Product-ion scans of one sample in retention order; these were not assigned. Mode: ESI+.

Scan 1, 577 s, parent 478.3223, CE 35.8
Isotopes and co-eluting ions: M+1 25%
<peaks>
1) 104.1031|15
2) 107.0827|14
3) 108.9435|15
4) 121.0901|19
5) 124.9986|67
6) 127.0675|22
7) 151.0112|11
8) 160.1135|11
9) 163.0125|100
10) 164.0151|28
11) 166.0564|49
12) 181.0232|21
13) 184.0700|24
14) 253.0686|15
15) 283.2643|19
16) 295.2561|12
17) 419.2455|14
18) 478.3185|64
</peaks>

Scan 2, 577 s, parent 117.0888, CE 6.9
<peaks>
1) 115.0507|100
</peaks>

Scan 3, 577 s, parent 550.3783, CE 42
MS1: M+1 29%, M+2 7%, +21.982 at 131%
<peaks>
1) 104.1054|78
2) 105.1077|7
3) 109.0964|1
4) 119.0820|2
5) 124.9975|26
6) 146.9777|1
7) 148.9842|2
8) 166.0600|13
9) 177.9921|1
10) 184.0702|100
11) 185.0744|5
12) 186.0722|4
13) 208.0667|1
14) 266.0905|2
15) 284.0985|2
16) 367.3093|1
17) 489.2760|3
</peaks>

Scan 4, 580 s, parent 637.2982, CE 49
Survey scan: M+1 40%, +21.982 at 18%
<peaks>
1) 141.0661|13
2) 147.1143|36
3) 161.1286|9
4) 163.0190|10
5) 163.1064|8
6) 175.0108|10
7) 184.0696|9
8) 189.1597|6
9) 227.0422|23
10) 239.0431|10
11) 248.1559|7
12) 283.1023|5
13) 295.1042|8
14) 337.0188|100
15) 393.0780|39
16) 469.1060|13
17) 525.1688|18
18) 581.2324|7
</peaks>

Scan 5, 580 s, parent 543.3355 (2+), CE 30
<peaks>
1) 102.0896|11
2) 104.1052|100
3) 123.1149|27
4) 124.1184|8
5) 146.9781|7
6) 162.9442|6
7) 184.0693|19
8) 240.0929|5
9) 283.2578|12
10) 284.2605|10
11) 337.2673|4
12) 340.3145|20
13) 341.3185|20
14) 342.3198|4
15) 483.2398|8
16) 484.2441|4
17) 506.3516|6
18) 541.4207|3
</peaks>

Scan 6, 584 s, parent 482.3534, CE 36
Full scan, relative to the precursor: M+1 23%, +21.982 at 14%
<peaks>
1) 104.1051|100
2) 105.1081|5
3) 107.0130|1
4) 109.0998|2
5) 124.1084|1
6) 124.9975|33
7) 135.1125|2
8) 166.0591|9
9) 181.0231|4
10) 184.0710|39
11) 194.1272|1
12) 221.1567|1
13) 241.1059|2
14) 282.1633|2
15) 296.0503|2
16) 311.3127|2
17) 342.3032|2
18) 480.3349|3
</peaks>

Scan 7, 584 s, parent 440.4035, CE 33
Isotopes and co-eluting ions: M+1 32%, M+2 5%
<peaks>
1) 102.0898|45
2) 104.1048|12
3) 105.1079|12
4) 107.0833|8
5) 109.0993|8
6) 113.0927|6
7) 121.0969|8
8) 123.1137|8
9) 125.0933|7
10) 158.1639|7
11) 205.1183|6
12) 211.1271|6
13) 283.2560|100
14) 284.2624|15
15) 301.2853|8
16) 323.2499|6
17) 340.3155|45
18) 341.3158|15
</peaks>

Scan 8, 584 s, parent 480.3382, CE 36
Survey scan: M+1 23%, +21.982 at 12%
<peaks>
1) 104.0488|5
2) 104.1057|100
3) 123.0754|5
4) 124.9975|88
5) 136.9972|6
6) 159.1146|5
7) 163.0134|22
8) 164.0124|5
9) 166.0595|26
10) 181.0226|32
11) 184.0715|36
12) 185.0746|6
13) 222.1339|5
14) 240.0983|14
15) 269.2175|7
16) 305.2429|5
17) 419.2475|6
18) 478.3186|8
</peaks>

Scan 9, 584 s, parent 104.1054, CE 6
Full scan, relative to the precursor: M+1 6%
<peaks>
1) 104.1038|100
</peaks>

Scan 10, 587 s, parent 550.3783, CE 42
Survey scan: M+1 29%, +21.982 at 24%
<peaks>
1) 104.1052|100
2) 105.1089|9
3) 106.1108|4
4) 119.0817|2
5) 123.1146|2
6) 124.1171|4
7) 124.9965|25
8) 129.0497|2
9) 146.9803|4
10) 166.0602|19
11) 177.0096|2
12) 184.0494|2
13) 184.0703|93
14) 185.0740|9
15) 266.0921|2
16) 283.1030|4
17) 343.3022|3
18) 489.2776|3
</peaks>

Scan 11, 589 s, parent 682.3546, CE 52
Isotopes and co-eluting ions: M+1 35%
<peaks>
1) 109.0621|20
2) 147.1112|27
3) 148.1095|17
4) 163.0144|20
5) 189.1606|9
6) 239.0413|50
7) 260.9910|8
8) 283.1024|25
9) 337.0214|86
10) 338.1741|12
11) 393.0778|100
12) 413.0440|10
13) 525.1663|56
14) 581.2299|21
</peaks>

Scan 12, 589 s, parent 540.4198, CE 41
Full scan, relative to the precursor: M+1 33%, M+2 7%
<peaks>
1) 101.0199|4
2) 101.0566|4
3) 102.0896|89
4) 103.0937|4
5) 104.1050|64
6) 105.0317|5
7) 109.0960|5
8) 123.1141|50
9) 124.9953|13
10) 128.1019|8
11) 166.0572|7
12) 184.0693|57
13) 283.2578|100
14) 284.2598|9
15) 284.2811|3
16) 340.3134|55
17) 340.3554|6
18) 341.3201|12
</peaks>

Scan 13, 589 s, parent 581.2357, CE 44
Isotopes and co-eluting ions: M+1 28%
<peaks>
1) 104.1032|6
2) 106.0695|7
3) 119.0828|9
4) 133.0988|8
5) 141.0671|29
6) 147.1144|43
7) 151.0159|8
8) 161.1284|10
9) 163.0119|21
10) 175.0127|17
11) 195.0616|5
12) 227.0418|15
13) 239.0427|42
14) 337.0189|100
15) 393.0786|16
16) 413.0463|6
17) 469.1071|18
18) 525.1635|9
</peaks>

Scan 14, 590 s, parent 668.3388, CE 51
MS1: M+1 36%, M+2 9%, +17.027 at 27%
<peaks>
1) 141.0677|14
2) 147.1137|37
3) 151.0111|9
4) 161.1290|11
5) 163.0132|19
6) 199.1676|7
7) 239.0416|25
8) 242.1497|7
9) 254.2779|6
10) 297.1204|10
11) 337.0176|100
12) 393.0808|57
13) 469.1069|17
14) 525.1700|45
15) 525.2202|10
16) 581.2351|22
17) 621.3029|8
18) 622.2998|9
</peaks>

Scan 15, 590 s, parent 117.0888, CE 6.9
<peaks>
1) 116.0571|52
2) 117.0677|100
</peaks>

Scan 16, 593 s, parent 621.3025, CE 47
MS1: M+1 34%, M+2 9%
<peaks>
1) 104.1049|24
2) 111.0401|8
3) 141.0667|9
4) 147.1126|18
5) 165.0276|12
6) 184.0672|11
7) 223.0458|19
8) 227.0421|25
9) 231.0752|10
10) 235.1221|19
11) 253.1307|13
12) 283.1055|9
13) 337.0211|11
14) 353.1735|15
15) 415.1357|66
16) 433.1451|56
17) 565.2365|100
18) 621.3024|69
</peaks>

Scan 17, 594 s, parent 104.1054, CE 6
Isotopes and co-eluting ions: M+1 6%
<peaks>
1) 104.1067|100
</peaks>

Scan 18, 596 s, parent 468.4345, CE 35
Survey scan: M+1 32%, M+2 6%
<peaks>
1) 102.0897|58
2) 104.1043|16
3) 118.0692|6
4) 121.1004|6
5) 123.1169|16
6) 124.9946|5
7) 133.0969|6
8) 146.1152|5
9) 155.0039|5
10) 184.0693|12
11) 311.2889|100
12) 312.2899|22
13) 328.3084|6
14) 341.2825|5
15) 347.2127|5
16) 368.3441|53
17) 368.3796|6
18) 369.3470|18
</peaks>

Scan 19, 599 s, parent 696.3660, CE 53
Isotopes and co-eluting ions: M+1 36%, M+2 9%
<peaks>
1) 119.0826|4
2) 141.0701|6
3) 147.1141|40
4) 151.0127|6
5) 159.0771|5
6) 161.1279|4
7) 163.0126|14
8) 175.0099|5
9) 227.0430|5
10) 239.0425|16
11) 260.9905|5
12) 337.0184|100
13) 338.0236|6
14) 393.0806|38
15) 394.0838|6
16) 469.1085|20
17) 525.1719|25
18) 581.2305|13
</peaks>

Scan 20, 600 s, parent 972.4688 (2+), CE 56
<peaks>
1) 104.1040|100
2) 121.0967|28
3) 146.9760|40
4) 147.0731|52
5) 152.0714|28
6) 282.1872|19
7) 295.1908|22
8) 313.2127|36
9) 314.2877|20
10) 331.2171|25
11) 336.0738|32
12) 394.0847|19
13) 459.2390|67
14) 487.2715|23
15) 557.2511|35
16) 643.2899|49
17) 660.2890|33
18) 969.5694|80
</peaks>

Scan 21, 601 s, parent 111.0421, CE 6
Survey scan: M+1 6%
<peaks>
1) 110.1027|4
2) 111.0106|1
3) 111.0416|100
4) 111.0780|8
</peaks>

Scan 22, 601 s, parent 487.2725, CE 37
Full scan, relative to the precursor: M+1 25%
<peaks>
1) 102.0893|40
2) 105.0669|4
3) 109.0974|4
4) 111.0844|5
5) 113.0195|6
6) 119.0438|6
7) 119.0830|21
8) 125.0563|4
9) 127.0709|5
10) 133.0987|11
11) 139.1094|5
12) 145.0992|5
13) 146.9806|10
14) 256.2598|100
15) 257.2637|15
16) 319.1411|4
17) 327.2621|6
18) 339.2859|4
</peaks>

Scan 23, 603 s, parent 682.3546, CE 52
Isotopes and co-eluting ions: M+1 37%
<peaks>
1) 105.0677|7
2) 119.0893|9
3) 121.0967|9
4) 141.0665|9
5) 151.0108|26
6) 161.1286|9
7) 189.1668|7
8) 239.0464|9
9) 260.9876|12
10) 295.1011|33
11) 299.1405|9
12) 336.9648|11
13) 337.0172|100
14) 393.0796|53
15) 469.1176|46
16) 525.1704|22
17) 581.2300|46
18) 581.2648|10
</peaks>

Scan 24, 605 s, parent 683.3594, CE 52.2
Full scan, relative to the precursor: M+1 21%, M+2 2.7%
<peaks>
1) 133.0974|10
2) 147.1143|34
3) 163.0140|10
4) 175.0135|11
5) 175.0224|12
6) 227.0385|7
7) 231.0770|7
8) 239.0408|30
9) 313.2563|7
10) 337.0192|100
11) 338.0224|18
12) 393.0771|52
13) 469.1044|24
14) 525.1722|32
15) 526.1807|8
16) 581.2314|27
17) 581.2624|10
18) 582.2370|8
</peaks>

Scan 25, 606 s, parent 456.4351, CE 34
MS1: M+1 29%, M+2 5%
<peaks>
1) 100.1051|7
2) 102.0899|25
3) 141.1251|5
4) 142.1197|20
5) 200.1971|41
6) 218.2056|5
7) 219.2124|5
8) 227.1962|100
9) 228.1979|12
10) 228.2287|24
11) 255.2313|13
12) 256.2587|49
13) 257.2616|13
14) 274.2672|14
15) 283.2587|46
16) 284.2630|10
17) 284.2853|6
18) 456.4309|6
</peaks>

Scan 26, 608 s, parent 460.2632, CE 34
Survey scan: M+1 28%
<peaks>
1) 102.0896|7
2) 107.0843|15
3) 109.0982|5
4) 111.0412|9
5) 117.0687|4
6) 119.0832|100
7) 120.0847|5
8) 123.1135|10
9) 133.0979|7
10) 135.0772|50
11) 137.1277|4
12) 146.9794|9
13) 201.2068|5
14) 202.1323|5
15) 215.1745|4
16) 227.1936|7
17) 257.2642|8
18) 284.2699|4
</peaks>

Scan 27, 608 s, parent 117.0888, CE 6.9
<peaks>
1) 115.0500|100
</peaks>

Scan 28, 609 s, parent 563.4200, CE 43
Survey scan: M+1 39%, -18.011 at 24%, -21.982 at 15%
<peaks>
1) 104.1047|100
2) 105.0675|6
3) 105.1072|12
4) 107.0838|6
5) 109.0989|11
6) 119.0829|8
7) 121.0990|7
8) 124.9949|12
9) 166.0619|9
10) 184.0717|16
11) 203.0985|7
12) 219.1417|6
13) 219.1716|36
14) 284.2880|34
15) 293.1152|6
16) 317.2398|9
17) 321.2318|10
18) 339.2448|9
</peaks>

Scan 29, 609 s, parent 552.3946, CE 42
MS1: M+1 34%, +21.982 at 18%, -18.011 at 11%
<peaks>
1) 102.0888|3
2) 104.1054|64
3) 105.1098|6
4) 111.1138|2
5) 124.9966|21
6) 132.0403|2
7) 133.0988|2
8) 136.1184|2
9) 147.1107|2
10) 166.0599|6
11) 184.0695|100
12) 185.0739|7
13) 256.2582|5
14) 257.2593|2
15) 268.0385|2
16) 321.1997|2
17) 327.0725|2
18) 327.2986|2
</peaks>

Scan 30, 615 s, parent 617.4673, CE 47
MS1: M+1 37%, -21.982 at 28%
<peaks>
1) 104.1046|37
2) 105.0716|38
3) 109.0962|39
4) 133.0629|36
5) 133.0971|100
6) 137.1276|57
7) 151.0381|33
8) 159.0722|34
9) 165.0862|43
10) 184.0695|82
11) 231.0589|28
12) 301.1968|29
13) 333.2422|37
14) 337.2367|76
15) 339.2472|35
16) 615.4468|47
17) 615.4652|47
18) 617.4644|30
</peaks>

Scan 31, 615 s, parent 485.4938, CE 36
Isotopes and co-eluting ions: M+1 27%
<peaks>
1) 102.0899|35
2) 103.0921|6
3) 104.1059|4
4) 109.0996|6
5) 119.0823|3
6) 200.1965|12
7) 227.1965|13
8) 228.2006|4
9) 228.2281|85
10) 229.2328|7
11) 246.2393|9
12) 255.2277|33
13) 256.2591|100
14) 257.2620|15
15) 283.2584|75
16) 284.2612|11
17) 284.2914|11
18) 311.2911|8
</peaks>

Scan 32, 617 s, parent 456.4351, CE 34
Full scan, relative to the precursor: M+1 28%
<peaks>
1) 102.0902|26
2) 109.0962|6
3) 119.0825|9
4) 142.1194|10
5) 200.1973|100
6) 218.2056|15
7) 227.1958|73
8) 228.1991|6
9) 246.2467|10
10) 255.2239|22
11) 255.2580|9
12) 256.2596|68
13) 257.2740|19
14) 274.2661|17
15) 283.2564|46
16) 284.2621|16
17) 284.2798|7
18) 456.4342|7
</peaks>

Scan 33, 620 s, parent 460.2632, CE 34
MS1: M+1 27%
<peaks>
1) 105.0673|6
2) 107.0836|26
3) 108.0871|7
4) 109.1005|4
5) 117.0697|7
6) 119.0832|100
7) 120.0872|7
8) 121.0972|4
9) 123.1137|13
10) 133.0628|5
11) 135.0775|26
12) 136.0786|3
13) 139.1416|3
14) 145.0451|4
15) 146.9810|4
16) 171.0743|4
17) 257.2580|4
18) 313.2703|4
</peaks>

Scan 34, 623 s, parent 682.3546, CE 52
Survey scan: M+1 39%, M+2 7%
<peaks>
1) 122.0965|10
2) 141.0668|16
3) 151.1444|11
4) 159.1153|8
5) 212.0919|7
6) 223.1051|7
7) 227.1949|7
8) 255.2238|13
9) 337.0177|100
10) 393.0806|15
11) 393.0960|9
12) 393.1230|11
13) 431.1356|9
14) 525.1717|7
15) 525.2086|15
16) 565.2624|6
17) 581.2289|16
18) 637.2885|14
</peaks>

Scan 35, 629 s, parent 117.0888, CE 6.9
<peaks>
1) 104.0594|19
2) 115.0518|100
</peaks>

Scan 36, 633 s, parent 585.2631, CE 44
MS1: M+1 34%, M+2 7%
<peaks>
1) 105.0676|10
2) 107.0848|7
3) 109.0990|14
4) 119.0822|5
5) 121.1023|4
6) 125.0928|7
7) 133.0984|5
8) 139.1086|4
9) 145.0967|3
10) 147.1151|4
11) 159.1112|5
12) 169.0957|5
13) 225.0987|8
14) 257.1245|4
15) 271.1391|17
16) 297.1208|5
17) 299.1347|100
18) 300.2651|3
</peaks>

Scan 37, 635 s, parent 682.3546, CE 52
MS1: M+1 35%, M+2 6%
<peaks>
1) 120.9665|7
2) 147.1115|14
3) 161.1288|13
4) 163.0284|6
5) 167.1100|8
6) 175.0093|14
7) 184.0714|15
8) 185.0752|12
9) 186.0702|17
10) 252.2625|13
11) 264.2639|100
12) 265.2500|7
13) 337.0190|32
14) 385.1398|7
15) 393.0820|14
16) 469.1075|15
17) 525.1729|7
18) 581.2369|11
</peaks>

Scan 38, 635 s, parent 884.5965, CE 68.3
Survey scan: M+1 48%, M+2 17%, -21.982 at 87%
<peaks>
1) 102.0901|30
2) 104.1056|32
3) 109.0666|35
4) 123.1116|68
5) 124.1085|35
6) 133.0839|69
7) 140.1045|93
8) 184.0719|100
9) 185.0747|67
10) 227.1924|73
11) 229.1887|29
12) 237.2246|49
13) 263.1382|56
14) 280.1283|38
15) 285.1690|74
16) 365.1070|85
17) 722.5372|30
18) 882.5817|63
</peaks>

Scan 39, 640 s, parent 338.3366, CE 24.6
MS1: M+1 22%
<peaks>
1) 100.0730|66
2) 106.0706|34
3) 107.0833|98
4) 109.0991|71
5) 111.0773|87
6) 111.1156|70
7) 119.0819|34
8) 121.0981|100
9) 123.1131|47
10) 125.0933|53
11) 133.0982|56
12) 135.1145|96
13) 145.0969|71
14) 177.1728|57
15) 198.1806|58
16) 199.1476|30
17) 233.1333|44
18) 338.3345|56
</peaks>

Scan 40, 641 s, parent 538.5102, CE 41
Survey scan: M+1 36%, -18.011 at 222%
<peaks>
1) 102.0876|4
2) 104.1054|17
3) 105.0689|3
4) 109.0992|3
5) 133.0982|3
6) 144.0981|4
7) 184.0710|4
8) 227.1952|5
9) 252.2636|3
10) 256.2591|33
11) 257.2634|3
12) 264.2636|32
13) 274.2700|4
14) 281.2866|6
15) 282.2751|100
16) 283.2771|15
17) 309.2716|16
18) 311.2927|3
</peaks>

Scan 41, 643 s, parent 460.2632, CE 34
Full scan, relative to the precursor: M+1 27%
<peaks>
1) 107.0834|21
2) 109.0998|4
3) 111.0408|6
4) 119.0834|100
5) 120.0858|15
6) 121.0623|4
7) 121.1002|4
8) 122.1029|4
9) 133.1000|9
10) 135.0775|52
11) 136.0821|6
12) 137.0829|4
13) 147.0675|5
14) 165.0872|5
15) 174.1174|6
16) 221.1251|7
17) 228.2264|7
18) 443.3479|4
</peaks>

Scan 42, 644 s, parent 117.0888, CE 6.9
<peaks>
1) 103.0512|100
2) 115.0561|24
</peaks>

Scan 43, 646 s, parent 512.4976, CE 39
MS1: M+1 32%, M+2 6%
<peaks>
1) 102.0888|16
2) 121.0967|1
3) 124.9996|3
4) 212.2321|4
5) 228.2270|30
6) 247.2358|2
7) 256.2596|100
8) 257.2637|14
9) 257.7156|2
10) 272.2616|1
11) 274.2735|9
12) 283.2577|97
13) 284.2648|7
14) 311.2597|1
15) 311.2912|13
16) 312.2718|4
17) 312.8376|1
18) 512.4962|4
</peaks>

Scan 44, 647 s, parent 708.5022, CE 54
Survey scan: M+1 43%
<peaks>
1) 100.9852|2
2) 104.1062|4
3) 124.9975|27
4) 126.0008|4
5) 127.0031|3
6) 166.0592|3
7) 167.0616|2
8) 184.0705|100
9) 185.0735|20
10) 186.0737|9
11) 187.0820|2
12) 227.1956|2
13) 307.1043|1
14) 327.0722|7
15) 383.1347|13
16) 439.1966|19
17) 495.2590|20
18) 551.3177|2
</peaks>

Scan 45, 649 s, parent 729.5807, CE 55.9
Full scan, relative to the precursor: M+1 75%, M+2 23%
<peaks>
1) 119.0827|8
2) 124.9974|22
3) 146.9771|3
4) 164.0775|2
5) 166.0576|5
6) 184.0703|100
7) 185.0735|4
8) 261.0642|1
9) 264.2628|2
</peaks>

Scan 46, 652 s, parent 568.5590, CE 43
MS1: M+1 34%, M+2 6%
<peaks>
1) 102.0897|23
2) 104.1046|14
3) 119.0823|5
4) 135.1163|6
5) 145.0985|5
6) 184.0704|6
7) 256.2560|6
8) 282.2819|10
9) 283.2581|25
10) 283.2725|17
11) 284.2637|14
12) 284.2900|97
13) 302.2981|10
14) 310.3120|11
15) 311.2898|100
16) 312.2916|9
17) 312.3212|26
18) 568.5538|6
</peaks>

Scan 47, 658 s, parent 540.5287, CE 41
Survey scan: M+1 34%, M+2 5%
<peaks>
1) 102.0890|28
2) 103.0919|5
3) 111.1140|7
4) 212.2322|7
5) 230.2399|5
6) 256.2595|98
7) 257.2620|10
8) 274.2691|9
9) 275.2694|3
10) 283.2590|47
11) 284.2872|26
12) 285.2922|8
13) 311.2326|4
14) 311.2901|100
15) 312.3020|4
16) 312.3149|4
17) 312.9553|2
18) 540.5254|9
</peaks>

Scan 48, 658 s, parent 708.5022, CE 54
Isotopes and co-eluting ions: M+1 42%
<peaks>
1) 104.1055|3
2) 105.1101|1
3) 124.9981|25
4) 125.9995|4
5) 127.0002|2
6) 183.9762|1
7) 184.0705|100
8) 185.0754|16
9) 186.0760|9
10) 251.0396|2
11) 307.0992|3
12) 327.0733|4
13) 383.1359|6
14) 383.1757|2
15) 439.1976|4
16) 495.2599|17
</peaks>

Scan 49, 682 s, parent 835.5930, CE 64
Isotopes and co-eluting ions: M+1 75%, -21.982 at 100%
<peaks>
1) 104.1031|2
2) 117.0679|1
3) 124.9977|20
4) 146.9796|2
5) 166.0604|1
6) 184.0698|100
7) 185.0709|2
</peaks>

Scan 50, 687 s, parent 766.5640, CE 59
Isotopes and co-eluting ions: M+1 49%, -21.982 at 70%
<peaks>
1) 104.1027|2
2) 124.9986|14
3) 126.0040|1
4) 127.0001|3
5) 143.0808|1
6) 166.0596|7
7) 184.0698|100
8) 185.0124|1
9) 185.0742|8
10) 186.0750|14
11) 240.0975|1
</peaks>

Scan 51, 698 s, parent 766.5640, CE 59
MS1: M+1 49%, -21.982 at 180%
<peaks>
1) 100.9867|1
2) 124.9963|26
3) 163.0119|1
4) 181.0216|2
5) 184.0697|100
6) 185.0312|2
7) 185.0730|11
8) 186.0746|8
9) 187.0771|3
</peaks>

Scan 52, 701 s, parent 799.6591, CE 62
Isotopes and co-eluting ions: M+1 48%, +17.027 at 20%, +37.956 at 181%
<peaks>
1) 104.1047|3
2) 124.9976|20
3) 166.0597|3
4) 184.0701|100
5) 185.0726|4
</peaks>

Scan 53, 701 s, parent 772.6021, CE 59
<peaks>
1) 104.1055|2
2) 107.0835|1
3) 124.9968|16
4) 166.0601|2
5) 184.0697|100
6) 185.0735|5
</peaks>

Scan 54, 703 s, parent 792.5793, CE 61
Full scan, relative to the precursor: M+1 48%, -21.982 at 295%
<peaks>
1) 104.1052|3
2) 124.9975|24
3) 126.0005|2
4) 127.0003|1
5) 166.0597|1
6) 184.0701|100
7) 185.0739|17
8) 186.0746|7
</peaks>

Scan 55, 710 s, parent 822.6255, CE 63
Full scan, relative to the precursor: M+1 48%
<peaks>
1) 104.1042|3
2) 105.0673|1
3) 106.0698|1
4) 108.0849|1
5) 109.0999|2
6) 111.0771|2
7) 121.1004|2
8) 123.1137|2
9) 124.9965|22
10) 132.0732|2
11) 135.1127|2
12) 137.1281|3
13) 138.0922|2
14) 146.9810|3
15) 166.0633|2
16) 184.0702|100
17) 185.0738|5
18) 193.1914|2
</peaks>

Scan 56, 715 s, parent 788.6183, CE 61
<peaks>
1) 104.1057|2
2) 124.9976|18
3) 166.0596|4
4) 184.0707|100
5) 184.1221|3
6) 185.0734|4
7) 186.0741|1
</peaks>

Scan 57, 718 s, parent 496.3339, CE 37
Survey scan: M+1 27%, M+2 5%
<peaks>
1) 104.1046|71
2) 105.1113|5
3) 124.9975|19
4) 133.0838|2
5) 166.0596|4
6) 167.0648|5
7) 184.0708|100
8) 185.0737|3
9) 227.0689|2
10) 241.1888|1
11) 258.1022|2
12) 284.2648|1
13) 313.2634|2
</peaks>

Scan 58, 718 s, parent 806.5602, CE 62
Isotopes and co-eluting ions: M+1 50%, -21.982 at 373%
<peaks>
1) 100.9846|2
2) 104.1060|6
3) 119.0793|1
4) 124.9969|34
5) 127.0003|3
6) 146.9798|3
7) 184.0699|100
8) 185.0722|18
9) 186.0771|2
10) 283.2575|1
11) 391.3656|2
12) 514.3331|2
13) 577.2238|3
</peaks>

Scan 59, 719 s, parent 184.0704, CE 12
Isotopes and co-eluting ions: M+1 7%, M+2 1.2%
<peaks>
1) 104.1052|5
2) 110.0930|4
3) 124.9984|76
4) 184.0699|100
</peaks>

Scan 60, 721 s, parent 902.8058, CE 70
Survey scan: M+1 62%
<peaks>
1) 105.0673|23
2) 107.0845|88
3) 109.0973|24
4) 110.1074|21
5) 113.0972|16
6) 121.0967|20
7) 135.1122|34
8) 159.1145|50
9) 184.0708|100
10) 184.0858|65
11) 247.1969|14
12) 266.2683|14
</peaks>

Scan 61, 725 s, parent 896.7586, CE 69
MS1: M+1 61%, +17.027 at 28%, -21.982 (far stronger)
<peaks>
1) 104.1034|7
2) 105.0744|7
3) 124.9982|36
4) 125.0984|2
5) 146.9802|2
6) 163.0351|3
7) 166.0550|4
8) 184.0703|100
9) 185.0736|5
10) 198.2193|2
11) 199.1081|9
12) 264.2633|9
13) 265.2675|6
14) 305.9411|7
15) 311.7799|1
16) 444.2172|1
17) 506.3554|5
</peaks>

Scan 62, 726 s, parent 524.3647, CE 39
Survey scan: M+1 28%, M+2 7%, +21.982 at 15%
<peaks>
1) 104.1054|78
2) 105.1081|2
3) 124.9961|20
4) 166.0584|5
5) 167.0645|3
6) 184.0701|100
7) 185.0700|2
8) 186.0730|2
9) 199.0353|2
10) 240.0653|1
11) 249.2189|2
12) 283.2743|1
13) 341.2838|1
</peaks>

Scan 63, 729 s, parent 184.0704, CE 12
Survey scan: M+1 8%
<peaks>
1) 104.1057|6
2) 124.9984|72
3) 166.0588|6
4) 184.0697|100
</peaks>

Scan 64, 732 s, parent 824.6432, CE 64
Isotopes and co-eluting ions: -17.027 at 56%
<peaks>
1) 113.0574|7
2) 124.9977|19
3) 128.0659|3
4) 131.0905|3
5) 135.1123|4
6) 137.1307|5
7) 146.9787|20
8) 162.9435|3
9) 166.0600|6
10) 184.0699|100
11) 185.0731|5
12) 209.1091|5
13) 210.1167|4
14) 283.2640|2
15) 378.3761|2
16) 540.3644|2
17) 624.5607|3
18) 822.3537|2
</peaks>

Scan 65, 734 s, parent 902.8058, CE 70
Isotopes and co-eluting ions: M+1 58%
<peaks>
1) 104.1042|32
2) 121.0980|15
3) 123.1210|19
4) 124.9950|42
5) 162.1387|8
6) 184.0704|100
7) 184.1628|5
8) 247.2188|12
9) 280.9961|19
</peaks>

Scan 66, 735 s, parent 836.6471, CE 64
<peaks>
1) 104.1047|4
2) 106.0622|2
3) 109.1002|2
4) 111.0400|1
5) 121.1010|2
6) 124.9970|14
7) 135.1171|1
8) 146.9789|26
9) 162.9458|2
10) 166.0566|2
11) 184.0705|100
12) 185.0725|4
13) 264.2701|1
14) 392.3784|3
15) 652.5900|4
</peaks>

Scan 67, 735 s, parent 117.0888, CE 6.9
<peaks>
1) 103.0494|100
</peaks>

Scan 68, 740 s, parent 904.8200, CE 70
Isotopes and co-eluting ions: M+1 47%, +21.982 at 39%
<peaks>
1) 104.1055|9
2) 124.9974|29
3) 125.0218|2
4) 137.0939|3
5) 184.0696|100
6) 185.0757|2
7) 234.9985|2
8) 339.0500|4
9) 670.6119|2
</peaks>

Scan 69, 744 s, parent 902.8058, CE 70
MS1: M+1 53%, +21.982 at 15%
<peaks>
1) 107.0832|17
2) 109.0962|3
3) 111.1145|7
4) 119.0847|12
5) 123.1125|17
6) 124.9993|30
7) 162.9472|11
8) 163.1079|18
9) 166.0595|7
10) 183.9337|8
11) 184.0707|100
12) 185.0740|17
13) 205.0460|3
14) 228.2039|20
15) 265.2449|9
16) 279.9987|5
</peaks>

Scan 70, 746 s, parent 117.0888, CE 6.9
<peaks>
1) 117.0647|100
</peaks>

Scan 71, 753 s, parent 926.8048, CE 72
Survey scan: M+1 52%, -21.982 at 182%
<peaks>
1) 104.1021|13
2) 107.0835|21
3) 109.0971|22
4) 145.0940|46
5) 145.1157|6
6) 146.9760|25
7) 177.1211|37
8) 184.0694|100
9) 204.1817|12
10) 226.0365|4
11) 231.0976|5
12) 235.0019|11
13) 264.2700|10
14) 278.9916|37
15) 322.2400|7
16) 526.3365|15
17) 757.8881|7
</peaks>

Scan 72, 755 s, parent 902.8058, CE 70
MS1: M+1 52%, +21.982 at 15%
<peaks>
1) 107.0860|4
2) 109.0985|5
3) 110.1090|2
4) 111.0803|21
5) 125.0062|19
6) 152.0690|11
7) 162.9431|28
8) 184.0703|100
9) 185.0707|19
10) 250.9895|10
11) 262.2487|11
12) 268.1570|4
13) 278.9915|14
14) 557.3297|9
</peaks>

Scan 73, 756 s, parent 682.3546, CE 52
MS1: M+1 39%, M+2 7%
<peaks>
1) 141.0675|72
2) 147.1116|64
3) 177.1214|100
4) 186.0705|77
5) 227.0428|41
6) 228.1572|87
7) 239.0410|30
8) 260.9854|25
9) 306.2758|36
10) 337.0179|74
11) 341.2359|25
12) 353.2598|49
13) 358.9111|27
14) 393.0762|56
15) 469.1197|58
16) 473.1498|35
17) 525.1693|29
18) 581.2299|64
</peaks>

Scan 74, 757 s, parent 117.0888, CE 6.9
<peaks>
1) 117.0650|100
</peaks>

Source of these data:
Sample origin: Homo sapiens
Mass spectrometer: Agilent 6550 QTOF
This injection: clinical group: unexplained infertility; method: RPLC positive mode; material: follicular fluid; fertility status: UI; sample source: Follicular fluid
Study: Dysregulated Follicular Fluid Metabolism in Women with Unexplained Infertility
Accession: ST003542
